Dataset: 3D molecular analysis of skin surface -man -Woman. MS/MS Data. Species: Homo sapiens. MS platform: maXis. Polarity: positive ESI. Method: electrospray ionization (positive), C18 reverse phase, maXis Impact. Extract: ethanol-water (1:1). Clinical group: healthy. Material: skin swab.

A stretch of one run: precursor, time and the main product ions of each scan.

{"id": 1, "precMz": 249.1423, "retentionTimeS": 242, "mz_array": [224.962,247.128,181.089,116.959,193.090,162.100,215.058,247.164,213.145,220.102,203.068,187.937,231.103,113.057,214.982,191.137,135.058,219.034], "intensity_array": [100,98,96,89,85,81,80,80,70,69,67,61,61,59,59,56,52,35]}

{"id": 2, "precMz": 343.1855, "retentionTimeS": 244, "mz_array": [163.075,105.034,253.151,197.107,107.083,140.046,121.068,169.123,119.089,160.069,189.129,223.139,139.117,151.068,231.142,263.166,125.059,290.159], "intensity_array": [100,59,51,45,44,44,38,38,38,38,37,37,36,36,33,33,32,32]}

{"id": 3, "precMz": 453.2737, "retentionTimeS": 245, "mz_array": [451.268,451.228,314.096,303.090,199.066,160.848,256.724,135.081,251.176,283.067,165.089,127.075,162.073,166.011,177.031,99.043,310.203,393.234], "intensity_array": [100,87,24,23,22,21,20,19,19,19,18,18,17,17,17,16,16,16]}

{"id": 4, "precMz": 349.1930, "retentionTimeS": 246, "mz_array": [157.107,231.176,347.182,329.154,156.098,125.057,201.107,224.098,308.285,217.077,274.137,167.103,143.158,293.212,333.691,182.114,346.737,161.121], "intensity_array": [100,71,63,62,61,60,60,60,60,59,56,55,54,53,53,52,52,51]}

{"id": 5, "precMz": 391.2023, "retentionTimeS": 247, "mz_array": [391.206,389.186,119.087,334.171,147.081,221.122,265.130,371.104,205.138,211.145,347.004,163.103,251.151,361.940,288.156,153.089,355.201,291.943], "intensity_array": [100,44,37,37,33,33,33,32,31,31,31,30,30,30,29,29,29,28]}

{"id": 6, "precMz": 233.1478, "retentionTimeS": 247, "mz_array": [83.074,205.084,164.078,181.020,195.129,229.071,217.092,139.085,193.121,195.102,149.062,168.136,231.142,220.073,202.841], "intensity_array": [100,77,72,72,64,62,61,59,59,59,56,33,30,26,23]}

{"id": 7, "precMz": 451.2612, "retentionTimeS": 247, "mz_array": [451.268,449.252,433.244,344.122,337.164,404.963,209.085,230.852,236.104,183.036,251.113,265.130,309.135,333.171,403.199,430.193,121.063,309.838], "intensity_array": [100,30,16,14,14,13,13,12,12,12,12,12,12,12,12,12,11,11]}

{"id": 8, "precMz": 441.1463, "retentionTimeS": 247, "mz_array": [441.151,439.265,439.223,397.148,213.055,269.108,100.988,343.667,223.142,244.141,142.100,294.010,227.084,293.154,262.134,189.128,402.119,135.044], "intensity_array": [100,47,36,19,17,16,15,15,14,14,14,14,14,14,13,13,13,13]}

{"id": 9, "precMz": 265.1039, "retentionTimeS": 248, "mz_array": [190.064,173.059,205.083,115.049,263.116,221.151,145.062,130.042,257.035,174.069,85.113,249.010,128.061,203.072,217.086,186.072,223.100,168.993], "intensity_array": [100,88,87,58,57,56,48,39,39,38,36,36,35,35,35,35,33,33]}

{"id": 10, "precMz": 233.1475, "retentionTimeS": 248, "mz_array": [119.037,116.050,231.105,175.073,231.136,191.088,205.092,129.025,215.017,213.081,193.935,213.110,194.035], "intensity_array": [100,86,86,77,77,72,72,70,65,60,56,30,11]}

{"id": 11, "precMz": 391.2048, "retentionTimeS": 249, "mz_array": [227.131,389.222,235.102,282.080,255.109,373.197,221.111,313.116,143.113,167.072,207.067,373.128,253.107,245.134,258.135,262.106,355.141,333.176], "intensity_array": [100,85,59,59,58,58,57,56,54,54,54,53,52,47,47,45,45,44]}

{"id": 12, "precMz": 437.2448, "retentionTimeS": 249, "mz_array": [437.245,435.265,435.235,421.219,275.061,434.991,233.107,381.202,250.117,289.171,303.076,350.062,352.229,147.042,259.172,135.081,278.143,434.920], "intensity_array": [100,76,72,30,25,24,22,21,21,21,20,20,20,19,19,19,19,18]}

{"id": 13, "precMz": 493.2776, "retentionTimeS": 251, "mz_array": [493.273,311.157,412.265,171.107,233.086,388.155,491.250,449.654,457.304,491.315,479.269,170.069,249.152,335.172,442.118,203.068,231.103,148.043], "intensity_array": [100,55,54,50,44,44,44,43,42,42,41,41,41,41,41,40,40,39]}

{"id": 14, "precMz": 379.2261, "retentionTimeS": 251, "mz_array": [377.192,297.159,323.184,151.076,173.073,265.148,167.069,245.134,369.159,371.967,317.083,355.040,143.089,277.141,286.022,337.658,107.084,125.094], "intensity_array": [100,63,53,52,52,52,51,51,51,51,50,50,47,47,46,46,44,44]}

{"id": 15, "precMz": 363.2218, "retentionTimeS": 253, "mz_array": [343.140,143.080,169.071,253.180,167.066,193.118,331.132,191.181,199.128,247.107,291.154,282.080,293.192,354.961,129.089,195.087,345.215,174.137], "intensity_array": [100,98,94,92,90,90,90,88,88,88,88,87,85,83,81,79,79,77]}

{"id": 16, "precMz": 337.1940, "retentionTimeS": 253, "mz_array": [337.199,335.178,330.198,334.898,105.069,293.164,138.093,159.928,335.102,198.140,127.077,197.133,319.142,147.110,319.192,145.101,277.180,153.091], "intensity_array": [100,45,22,20,18,17,16,16,16,15,15,15,15,14,14,14,14,13]}

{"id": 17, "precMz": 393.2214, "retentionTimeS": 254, "mz_array": [393.223,295.192,103.062,377.279,306.114,375.260,391.166,316.176,149.028,333.179,355.216,181.043,183.041,254.181,375.206,391.212,187.027,373.677], "intensity_array": [100,41,39,34,33,32,31,31,30,30,30,29,29,29,29,29,28,28]}

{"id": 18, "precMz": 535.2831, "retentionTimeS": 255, "mz_array": [533.304,286.968,452.201,521.178,267.192,349.224,127.072,189.126,309.207,533.179,198.224,209.082,353.228,335.102,435.235,169.092,191.063,345.145], "intensity_array": [100,71,69,67,63,63,62,58,58,58,57,57,57,55,55,53,53,52]}

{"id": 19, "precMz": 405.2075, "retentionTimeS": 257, "mz_array": [403.202,387.209,231.122,110.078,162.087,153.086,390.731,111.083,227.118,263.141,105.067,314.173,359.124,113.062,120.057,204.096,246.060,117.054], "intensity_array": [100,69,68,61,51,50,50,47,45,45,44,43,43,40,39,39,39,37]}

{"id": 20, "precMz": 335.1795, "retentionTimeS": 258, "mz_array": [335.181,333.171,267.146,91.069,209.027,279.152,285.174,302.254,207.121,183.125,330.976,209.050,301.079,219.173,259.133,288.250,302.760,317.076], "intensity_array": [100,24,17,16,16,15,14,14,13,12,12,12,12,11,10,10,10,10]}

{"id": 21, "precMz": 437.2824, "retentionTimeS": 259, "mz_array": [437.288,435.236,435.270,139.077,188.084,365.877,382.127,417.140,321.175,225.168,342.303,429.157,325.348,197.049,328.082,396.412,133.094,235.135], "intensity_array": [100,57,31,17,17,16,16,15,15,15,15,14,14,13,13,13,12,12]}

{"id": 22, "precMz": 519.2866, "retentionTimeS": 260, "mz_array": [519.282,517.271,517.317,419.273,501.324,176.078,355.133,263.125,339.185,386.184,345.248,393.323,104.934,227.162,153.091,348.236,183.098,321.204], "intensity_array": [100,67,66,47,47,47,45,44,42,42,41,41,39,39,38,38,36,36]}

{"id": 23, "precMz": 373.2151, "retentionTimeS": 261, "mz_array": [295.360,195.068,245.143,160.074,250.064,215.126,253.931,337.102,196.114,235.084,255.099,198.186,293.096,120.088,355.224,184.069,310.108,124.999], "intensity_array": [100,83,83,78,77,75,73,73,72,72,72,70,68,67,67,65,65,63]}

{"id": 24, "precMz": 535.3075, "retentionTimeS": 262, "mz_array": [519.314,533.318,165.135,283.084,251.138,533.648,305.134,533.302,238.108,517.257,447.153,293.178,497.333,251.163,253.082,256.003,374.128,465.259], "intensity_array": [100,93,50,46,45,45,45,45,40,40,39,38,38,37,36,36,36,36]}

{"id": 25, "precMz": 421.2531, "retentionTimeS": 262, "mz_array": [421.257,419.248,419.181,253.180,307.112,251.154,181.092,87.985,203.108,362.092,192.072,253.205,330.162,389.210,106.067,139.075,140.976,155.107], "intensity_array": [100,59,51,43,43,39,38,36,36,36,34,34,34,33,32,32,32,32]}

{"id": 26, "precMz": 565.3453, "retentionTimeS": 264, "mz_array": [337.107,563.305,338.111,556.768,547.298,265.085,545.270,399.176,315.211,479.264,257.138,349.165,410.775,151.037,206.068,363.100,563.369,447.137], "intensity_array": [100,64,58,38,36,32,31,30,28,28,28,28,28,27,27,27,27,26]}

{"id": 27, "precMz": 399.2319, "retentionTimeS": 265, "mz_array": [399.233,379.231,213.104,397.237,297.127,397.153,335.959,215.152,215.201,346.251,298.164,109.101,155.104,266.071,282.113,279.162,287.126,381.310], "intensity_array": [100,47,42,30,27,26,25,25,25,25,24,24,24,24,23,23,23,23]}

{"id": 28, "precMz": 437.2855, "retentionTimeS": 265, "mz_array": [437.285,435.235,435.273,419.279,199.096,422.265,137.064,221.048,143.087,335.138,371.138,205.095,347.229,305.143,353.081,417.136,237.037,395.149], "intensity_array": [100,46,26,19,14,12,12,11,11,11,11,10,10,10,10,10,9,9]}

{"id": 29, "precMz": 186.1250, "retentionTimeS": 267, "mz_array": [163.115,145.104,119.071,164.116,143.998,161.969,123.119,163.143,127.095,139.985,167.141,143.959,146.109,125.980], "intensity_array": [100,75,28,25,22,22,21,21,19,19,18,17,16,12]}

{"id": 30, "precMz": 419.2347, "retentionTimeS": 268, "mz_array": [243.072,417.223,361.247,403.281,417.199,159.883,175.042,286.139,192.115,225.144,239.092,151.110,361.152,207.135,292.081,387.103,137.061,169.053], "intensity_array": [100,90,87,82,82,81,77,77,74,74,73,71,71,69,69,69,68,68]}

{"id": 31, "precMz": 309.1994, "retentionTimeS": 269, "mz_array": [309.203,245.165,260.124,307.158,183.030,223.139,105.068,205.072,219.061,268.162,123.079,125.117,200.013,288.088,165.088,237.126,183.071,249.136], "intensity_array": [100,22,19,19,18,18,17,17,16,16,16,16,16,16,15,15,15,15]}

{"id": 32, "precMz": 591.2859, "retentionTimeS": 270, "mz_array": [477.270,295.082,463.110,581.317,291.123,366.147,110.084,476.357,589.146,378.083,407.690,519.312,337.209,231.069,277.140,398.233,451.262,407.244], "intensity_array": [100,86,85,82,78,77,75,74,73,71,71,70,69,67,67,67,67,66]}

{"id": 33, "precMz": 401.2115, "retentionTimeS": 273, "mz_array": [401.209,159.119,265.137,197.074,224.020,300.354,313.101,183.103,342.260,270.243,126.103,107.049,216.061,239.763,354.294,367.195,249.117,345.230], "intensity_array": [100,41,29,26,24,24,23,23,23,22,21,21,21,21,21,21,20,20]}

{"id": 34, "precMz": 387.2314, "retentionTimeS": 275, "mz_array": [387.235,268.133,312.883,308.193,274.041,211.139,158.965,263.083,113.093,269.167,385.245,111.081,203.070,137.059,326.073,349.176,213.148,353.189], "intensity_array": [100,57,56,50,49,48,46,46,45,44,44,43,42,40,39,39,38,37]}

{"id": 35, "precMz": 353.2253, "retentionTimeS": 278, "mz_array": [353.230,351.214,109.105,211.087,343.664,152.117,210.114,265.150,335.226,251.299,96.994,117.071,205.084,259.316,315.190,105.071,171.031,209.082], "intensity_array": [100,39,15,15,15,15,14,14,14,14,13,13,13,13,12,12,12,12]}

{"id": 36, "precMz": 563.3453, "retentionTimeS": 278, "mz_array": [561.331,161.060,340.127,215.134,308.228,387.186,547.331,217.133,95.086,141.054,229.110,180.078,261.104,270.082,135.118,469.230,543.347,185.013], "intensity_array": [100,74,70,67,67,67,67,64,63,63,63,62,62,62,61,61,61,59]}

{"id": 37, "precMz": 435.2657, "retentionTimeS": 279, "mz_array": [435.270,433.249,261.111,155.010,137.050,239.098,198.008,222.079,241.093,291.188,143.113,109.068,337.204,431.134,417.252,139.042,209.090,251.166], "intensity_array": [100,23,20,16,15,15,14,14,14,14,13,13,13,13,13,12,12,12]}

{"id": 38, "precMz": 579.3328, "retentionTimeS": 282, "mz_array": [577.328,364.121,155.068,229.102,104.889,365.136,324.169,219.044,408.323,342.039,484.153,175.082,245.125,355.193,312.102,441.161,549.368,251.151], "intensity_array": [100,39,36,36,34,34,32,31,30,29,29,29,29,29,28,28,28,28]}

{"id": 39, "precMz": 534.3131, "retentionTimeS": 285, "mz_array": [531.298,517.332,356.184,505.732,225.076,437.251,209.116,114.107,416.266,531.340,111.043,215.125,252.081,234.056,520.310,534.306,267.123,379.241], "intensity_array": [100,94,88,84,81,80,77,75,73,73,70,70,70,69,69,69,67,67]}

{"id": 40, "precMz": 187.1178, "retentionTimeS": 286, "mz_array": [187.121,163.110,117.960,164.981,111.079,95.086], "intensity_array": [100,31,22,15,14,9]}

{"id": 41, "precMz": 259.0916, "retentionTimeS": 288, "mz_array": [259.094,153.069,155.105,211.093,249.111,140.950,191.121,93.958,240.195,178.996,257.263,257.065,116.966], "intensity_array": [100,58,56,56,56,52,50,47,45,39,35,21,9]}

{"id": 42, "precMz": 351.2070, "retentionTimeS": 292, "mz_array": [349.198,319.985,297.183,295.119,250.136,239.012,240.134,176.184,91.054,239.086,333.160,253.129,341.664,149.137,199.083,291.185,291.966,293.144], "intensity_array": [100,55,49,48,47,43,42,41,40,40,40,39,38,35,35,35,35,34]}

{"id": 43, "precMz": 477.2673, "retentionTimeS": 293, "mz_array": [475.269,457.244,250.177,215.941,418.182,164.045,181.089,281.195,361.187,251.123,356.226,403.186,262.851,273.219,425.300,271.812,456.219,176.808], "intensity_array": [100,86,79,53,49,47,46,44,44,43,43,43,42,42,42,40,40,39]}

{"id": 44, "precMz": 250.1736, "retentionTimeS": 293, "mz_array": [205.121,135.088,235.169,205.155,127.073,248.085,191.146,248.006,180.025], "intensity_array": [100,96,87,77,74,72,60,38,11]}

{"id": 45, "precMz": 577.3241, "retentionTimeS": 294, "mz_array": [575.318,575.355,305.217,559.344,119.080,261.114,393.209,123.112,231.118,387.229,237.096,231.139,129.050,419.237,531.324,125.099,209.117,337.095], "intensity_array": [100,46,40,39,33,33,33,31,30,30,29,29,28,28,28,28,28,28]}

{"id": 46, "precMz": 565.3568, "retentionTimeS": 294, "mz_array": [563.358,205.161,201.110,369.155,219.109,279.023,299.865,251.135,177.128,313.165,323.180,511.334,169.079,405.259,281.121,294.229,563.069,338.119], "intensity_array": [100,40,39,39,37,37,35,35,33,33,33,33,32,31,31,31,31,30]}

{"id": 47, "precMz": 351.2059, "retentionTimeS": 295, "mz_array": [349.200,185.051,331.056,217.987,249.167,228.156,205.121,235.087,289.140,333.207,313.179,334.200,251.167,334.251,335.296,163.093,332.190,310.708], "intensity_array": [100,34,31,28,27,26,26,26,24,24,21,21,20,20,18,16,16,12]}

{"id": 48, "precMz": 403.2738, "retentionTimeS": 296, "mz_array": [226.217,270.245,227.223,271.247,403.278,146.910,381.187,293.155,226.180,157.002,260.289,237.158,78.004,171.135,209.111,234.032,278.186,293.213], "intensity_array": [100,29,24,11,9,8,8,8,7,7,7,7,7,7,6,6,6,6]}

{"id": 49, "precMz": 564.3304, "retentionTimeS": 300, "mz_array": [561.330,562.341,251.129,349.240,342.234,307.143,289.174,544.671,557.308,365.158,479.177,293.178,507.296,264.263,391.195,151.076,383.241,516.193], "intensity_array": [100,87,66,59,57,56,54,53,50,49,49,48,48,47,47,46,46,46]}

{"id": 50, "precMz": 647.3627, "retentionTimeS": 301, "mz_array": [647.361,645.387,645.331,375.187,507.301,449.251,350.975,611.367,266.207,93.071,407.205,278.206,447.217,307.164,337.241,377.244,625.374,190.088], "intensity_array": [100,89,79,73,71,70,69,69,67,64,63,62,62,60,60,60,60,59]}

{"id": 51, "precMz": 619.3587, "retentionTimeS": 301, "mz_array": [617.355,616.340,603.343,198.126,227.162,309.183,387.229,599.289,115.962,446.251,437.239,461.241,586.430,307.145,321.147,417.226,426.177,229.198], "intensity_array": [100,46,39,31,31,31,30,30,29,29,27,27,27,27,27,27,26,26]}

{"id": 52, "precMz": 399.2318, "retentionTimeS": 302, "mz_array": [135.083,211.131,110.049,397.185,227.129,331.186,207.169,224.130,110.980,279.225,212.136,287.096,357.052,125.094,183.128,223.127,282.217,323.226], "intensity_array": [100,81,50,50,48,47,46,45,43,43,42,40,40,39,39,39,38,38]}

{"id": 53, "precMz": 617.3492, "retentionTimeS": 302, "mz_array": [617.356,411.198,453.701,482.323,125.097,324.196,411.242,317.210,353.227,601.373,215.158,243.140,107.086,197.108,401.226,599.321,294.095,321.204], "intensity_array": [100,82,78,71,67,64,60,59,55,55,54,54,53,53,53,53,52,52]}

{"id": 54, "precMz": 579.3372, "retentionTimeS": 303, "mz_array": [579.341,577.326,566.417,379.218,576.320,165.066,405.202,377.184,444.741,441.946,560.342,211.182,306.177,111.081,480.205,504.344,195.090,363.239], "intensity_array": [100,92,43,42,36,35,34,34,34,32,32,31,31,31,31,29,29,29]}

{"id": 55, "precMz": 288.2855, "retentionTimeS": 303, "mz_array": [227.117,135.822,153.010,171.111,171.062,247.126,145.840,277.157,139.042,286.300,111.079,286.257,268.266,285.200,286.145,109.947,271.192,187.138], "intensity_array": [100,90,87,77,71,71,69,69,67,65,60,58,56,50,50,48,48,33]}

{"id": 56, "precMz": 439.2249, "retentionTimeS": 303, "mz_array": [439.228,437.265,285.103,253.113,217.056,213.116,401.700,244.950,399.247,146.056,188.970,227.138,416.165,237.203,422.069,340.068,237.123,405.170], "intensity_array": [100,17,12,11,11,10,10,10,10,9,9,9,9,9,9,9,8,8]}

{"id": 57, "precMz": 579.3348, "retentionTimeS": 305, "mz_array": [577.337,414.677,267.166,95.086,577.424,563.360,104.063,561.408,171.119,305.909,393.245,561.353,321.201,253.151,575.368,577.069,295.131,507.337], "intensity_array": [100,42,41,40,40,37,36,36,35,35,35,35,34,32,32,32,32,32]}

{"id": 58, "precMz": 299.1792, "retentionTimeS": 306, "mz_array": [299.183,127.075,225.160,187.070,240.234,292.749,223.172,239.252,297.175,149.089,151.073,257.248,260.031,213.116,135.111,201.791,105.028,217.042], "intensity_array": [100,22,22,22,20,19,18,18,17,17,17,17,17,16,15,15,15,15]}

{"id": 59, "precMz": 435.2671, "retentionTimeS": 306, "mz_array": [435.270,433.257,433.215,223.791,293.175,166.088,367.176,231.163,227.127,373.193,185.086,259.217,417.263,413.077,411.707,182.778,201.189,251.132], "intensity_array": [100,63,45,22,20,20,18,18,18,18,17,17,17,16,16,15,15,15]}

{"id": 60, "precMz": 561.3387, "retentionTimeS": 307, "mz_array": [561.338,559.319,543.276,525.265,371.153,213.111,550.245,171.107,279.179,455.259,227.126,233.083,483.290,405.127,559.184,199.097,204.104,537.827], "intensity_array": [100,57,54,40,32,28,25,25,24,24,23,23,23,22,22,22,22,22]}

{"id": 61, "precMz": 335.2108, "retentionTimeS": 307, "mz_array": [335.216,333.197,333.163,219.008,229.951,147.931,276.733,116.024,155.028,320.287,119.084,326.933,301.179,319.728,141.068,315.211,123.039,181.092], "intensity_array": [100,51,38,31,29,28,27,26,26,26,23,22,21,21,20,20,19,19]}

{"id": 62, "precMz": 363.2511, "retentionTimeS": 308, "mz_array": [249.120,108.010,251.090,105.030,123.039,343.121,313.122,356.409,88.861,135.113,237.043,243.109,243.168,361.199,147.122,215.169,249.142,255.035], "intensity_array": [100,61,54,48,47,47,46,46,45,45,45,45,45,45,44,41,40,40]}

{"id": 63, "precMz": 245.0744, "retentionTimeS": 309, "mz_array": [245.078,215.123,117.095,243.185,150.102,107.084,135.047,194.929,91.056,226.249,226.998,219.109,235.289,231.100,198.121,194.949,226.186], "intensity_array": [100,41,37,33,31,30,29,29,28,28,28,27,21,20,18,15,12]}

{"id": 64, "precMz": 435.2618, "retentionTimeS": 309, "mz_array": [433.253,433.223,205.099,320.057,243.138,337.176,118.086,432.753,417.186,261.134,221.043,365.265,403.155,340.194,415.250,165.051,266.731,125.064], "intensity_array": [100,93,40,40,37,37,36,36,36,34,32,32,32,30,30,30,30,28]}

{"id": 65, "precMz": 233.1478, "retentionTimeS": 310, "mz_array": [231.130,125.064,182.961,211.073,181.012,111.968,153.994], "intensity_array": [100,85,78,67,56,38,11]}

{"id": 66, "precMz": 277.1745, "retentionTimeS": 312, "mz_array": [255.109,216.143,158.986,161.060,149.120,171.080,217.133,243.085,195.037,233.159,231.139,275.189,275.160,167.097,262.186,211.165,149.176,212.231], "intensity_array": [100,97,80,80,78,75,75,69,68,64,58,58,53,47,39,31,15,15]}

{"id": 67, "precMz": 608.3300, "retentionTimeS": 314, "mz_array": [608.335,333.174,550.286,605.315,606.335,366.139,235.816,597.626,232.123,265.146,605.400,571.925,477.270,528.231,171.141,417.238,515.315,568.285], "intensity_array": [100,74,73,70,64,55,53,50,49,47,46,45,44,44,44,42,42,42]}

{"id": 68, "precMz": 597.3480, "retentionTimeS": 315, "mz_array": [595.348,410.213,575.792,595.670,201.186,482.772,220.102,594.889,167.102,496.136,181.089,261.207,331.957,544.302,594.656,98.857,564.339,281.141], "intensity_array": [100,40,37,31,29,29,28,27,27,27,26,26,26,26,26,26,26,25]}

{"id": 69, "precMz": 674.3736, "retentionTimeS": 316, "mz_array": [674.379,672.396,671.367,671.898,641.355,365.130,658.424,100.012,437.229,162.911,377.240,605.332,347.225,433.268,657.311,331.179,361.201,409.218], "intensity_array": [100,49,34,30,28,25,25,22,22,21,21,21,21,21,21,20,19,19]}

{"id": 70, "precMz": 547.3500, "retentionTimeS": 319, "mz_array": [547.351,545.299,545.637,227.135,545.168,153.091,399.251,287.137,292.109,351.165,123.042,207.104,396.651,464.246,375.137,455.917,477.410,482.338], "intensity_array": [100,54,51,43,38,32,31,30,29,29,28,27,27,27,26,26,26,26]}

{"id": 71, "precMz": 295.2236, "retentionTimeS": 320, "mz_array": [279.236,163.115,196.084,167.144,230.087,250.158,115.055,127.111,205.164,119.089,123.035,149.096,197.030,276.204,223.154,147.117,137.129,189.118], "intensity_array": [100,83,78,66,66,66,63,63,63,61,59,59,59,59,55,54,53,53]}

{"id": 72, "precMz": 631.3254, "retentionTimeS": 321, "mz_array": [520.285,617.327,378.831,412.770,594.352,331.192,627.385,121.071,304.296,135.081,319.238,527.227,247.095,418.182,205.863,107.084,579.338,613.312], "intensity_array": [100,94,91,91,89,88,83,81,81,77,77,77,75,75,73,72,70,70]}

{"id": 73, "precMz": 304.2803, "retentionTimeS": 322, "mz_array": [286.262,257.269,272.266,268.264,285.280,220.215,147.047,176.089,125.130,207.119,256.268,287.272,289.144,159.076,191.102,250.256,141.916,85.097], "intensity_array": [100,76,72,68,66,64,61,53,51,49,47,46,43,42,42,42,39,38]}

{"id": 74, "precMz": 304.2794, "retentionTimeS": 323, "mz_array": [169.054,237.096,250.074,256.874,221.093,159.119,256.266,227.187,171.031,212.194,163.080,272.979,278.130,289.175,289.144,302.269,302.176,140.146], "intensity_array": [100,87,86,83,79,75,75,68,63,63,62,59,59,57,54,51,49,46]}
